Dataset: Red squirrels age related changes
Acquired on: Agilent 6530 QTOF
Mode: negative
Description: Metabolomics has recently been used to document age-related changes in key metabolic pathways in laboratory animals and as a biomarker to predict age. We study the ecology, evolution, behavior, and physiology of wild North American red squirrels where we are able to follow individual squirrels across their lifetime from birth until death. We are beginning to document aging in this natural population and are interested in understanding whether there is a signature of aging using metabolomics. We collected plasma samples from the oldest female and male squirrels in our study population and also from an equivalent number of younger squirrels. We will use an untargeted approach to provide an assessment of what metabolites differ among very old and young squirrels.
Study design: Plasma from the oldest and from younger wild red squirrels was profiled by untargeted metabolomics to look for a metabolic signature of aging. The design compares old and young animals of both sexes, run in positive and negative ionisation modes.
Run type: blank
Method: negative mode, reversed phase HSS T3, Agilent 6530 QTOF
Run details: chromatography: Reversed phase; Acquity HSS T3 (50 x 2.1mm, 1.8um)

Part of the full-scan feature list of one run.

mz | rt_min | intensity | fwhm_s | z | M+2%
444.170 | 22.97 | 8.2e3 | 4 | - | -
889.723 | 22.97 | 8.2e3 | 4 | 1 | 22
313.168 | 22.97 | 8.2e3 | 4 | - | -
587.471 | 22.97 | 7.3e3 | 2 | - | -
523.433 | 22.97 | 7.3e3 | 4 | 1 | -
662.422 | 22.97 | 6.0e3 | 4 | - | -
926.702 | 22.97 | 5.8e3 | 3 | 1 | 32
547.435 | 22.97 | 5.8e3 | 12 | 1 | -
191.860 | 22.97 | 5.7e3 | 3 | - | -
468.183 | 22.97 | 5.7e3 | 4 | 1 | -
458.154 | 22.97 | 5.6e3 | 4 | 1 | 41
215.033 | 22.97 | 5.5e3 | 4 | - | -
704.431 | 22.97 | 5.5e3 | 3 | 1 | 27
193.857 | 22.97 | 5.5e3 | 3 | - | -
663.425 | 22.97 | 5.2e3 | 4 | - | -
549.446 | 22.97 | 5.2e3 | 4 | 1 | -
543.403 | 22.97 | 5.1e3 | 4 | 1 | -
883.705 | 22.97 | 5.0e3 | 3 | 1 | -
463.341 | 22.97 | 5.0e3 | 2 | 1 | -
398.158 | 22.97 | 4.6e3 | 4 | - | -
426.172 | 22.97 | 4.2e3 | 5 | 1 | -
446.086 | 22.97 | 4.0e3 | 3 | - | -
957.709 | 22.97 | 3.7e3 | 4 | 1 | -
446.170 | 22.97 | 3.7e3 | 3 | - | -
643.444 | 22.97 | 3.2e3 | 4 | - | -
407.122 | 22.97 | 3.2e3 | 4 | - | -
951.694 | 22.97 | 3.0e3 | 4 | 1 | -
507.363 | 22.97 | 3.0e3 | 3 | - | -
773.549 | 22.97 | 2.8e3 | 4 | - | -
117.929 | 22.97 | 2.7e3 | 4 | - | -
680.419 | 22.97 | 2.7e3 | 4 | - | -
110.976 | 22.97 | 2.5e3 | 3 | - | -
419.334 | 22.97 | 2.4e3 | 4 | - | -
727.605 | 22.97 | 2.2e3 | 3 | - | -
583.442 | 22.97 | 2.2e3 | 3 | - | -
684.420 | 22.97 | 2.1e3 | 5 | - | -
931.650 | 22.97 | 2.1e3 | 3 | 1 | -
179.056 | 22.97 | 2.1e3 | 5 | - | -
941.682 | 22.97 | 1.9e3 | 4 | 1 | -
917.674 | 22.97 | 1.8e3 | 5 | - | -
433.233 | 22.97 | 1.8e3 | 2 | - | -
677.461 | 22.97 | 1.8e3 | 3 | - | -
512.397 | 22.97 | 1.8e3 | 5 | - | -
603.441 | 22.97 | 1.8e3 | 6 | - | -
940.680 | 22.97 | 1.7e3 | 3 | - | -
293.179 | 22.97 | 1.7e3 | 4 | - | -
510.381 | 22.97 | 1.7e3 | 4 | - | -
814.530 | 22.97 | 1.6e3 | 2 | - | -
411.119 | 22.97 | 1.6e3 | 6 | - | -
775.552 | 22.97 | 1.6e3 | 4 | - | -
919.680 | 22.97 | 1.6e3 | 5 | - | -
555.383 | 22.97 | 1.5e3 | 4 | - | -
102.937 | 22.97 | 1.5e3 | 3 | - | -
850.548 | 22.97 | 1.4e3 | 8 | - | -
778.522 | 22.97 | 1.4e3 | 3 | - | -
738.497 | 22.97 | 1.4e3 | 2 | - | -
380.174 | 22.97 | 1.4e3 | 5 | - | -
401.332 | 22.97 | 1.3e3 | 3 | - | -
651.434 | 22.97 | 1.3e3 | 4 | - | -
995.698 | 22.97 | 1.3e3 | 2 | - | -
786.525 | 22.97 | 1.2e3 | 3 | - | -
665.430 | 22.97 | 4.7e3 | 5 | 1 | 46
470.345 | 22.97 | 4.0e3 | 5 | - | -
407.193 | 22.97 | 3.8e3 | 5 | 1 | -
321.223 | 22.97 | 3.1e3 | 4 | - | -
397.211 | 22.97 | 2.8e3 | 4 | - | -
416.144 | 22.97 | 2.4e3 | 4 | - | -
657.406 | 22.97 | 2.2e3 | 2 | - | -
682.415 | 22.97 | 1.9e3 | 5 | - | -
419.149 | 22.97 | 1.5e3 | 4 | - | -
835.542 | 22.97 | 1.4e3 | 8 | - | -
810.513 | 22.97 | 1.4e3 | 5 | - | -
485.336 | 22.98 | 3.7e3 | 5 | 1 | -
605.468 | 22.98 | 3.7e3 | 5 | - | -
411.204 | 22.98 | 3.6e3 | 7 | - | -
752.408 | 22.98 | 3.3e3 | 5 | 1 | 66
132.942 | 22.98 | 2.9e3 | 7 | - | -
710.456 | 22.98 | 2.2e3 | 6 | - | -
711.447 | 22.98 | 1.9e3 | 5 | - | -
435.183 | 22.98 | 1.9e3 | 5 | - | -
485.212 | 22.98 | 1.7e3 | 7 | - | -
619.305 | 22.98 | 1.6e3 | 5 | - | -
370.242 | 22.98 | 1.3e3 | 4 | - | -
441.394 | 22.99 | 8.0e3 | 2 | 1 | -
477.372 | 22.99 | 7.3e3 | 3 | 1 | -
98.939 | 22.99 | 2.5e3 | 18 | - | -
696.440 | 22.99 | 2.4e3 | 2 | - | -
674.396 | 22.99 | 2.2e3 | 5 | - | -
131.047 | 22.99 | 1.9e3 | 16 | - | -
712.438 | 22.99 | 1.6e3 | 5 | - | -
297.242 | 22.99 | 1.3e3 | 2 | - | -
600.314 | 22.99 | 1.3e3 | 2 | - | -
631.450 | 22.99 | 1.3e3 | 11 | - | -
411.199 | 23.00 | 3.3e3 | 5 | - | -
450.165 | 23.00 | 3.2e3 | 3 | - | -
399.252 | 23.00 | 2.8e3 | 3 | - | -
740.480 | 23.00 | 1.8e3 | 2 | - | -
532.297 | 23.00 | 1.6e3 | 6 | - | -
496.377 | 23.00 | 1.5e3 | 6 | - | -
547.281 | 23.00 | 1.5e3 | 6 | - | -
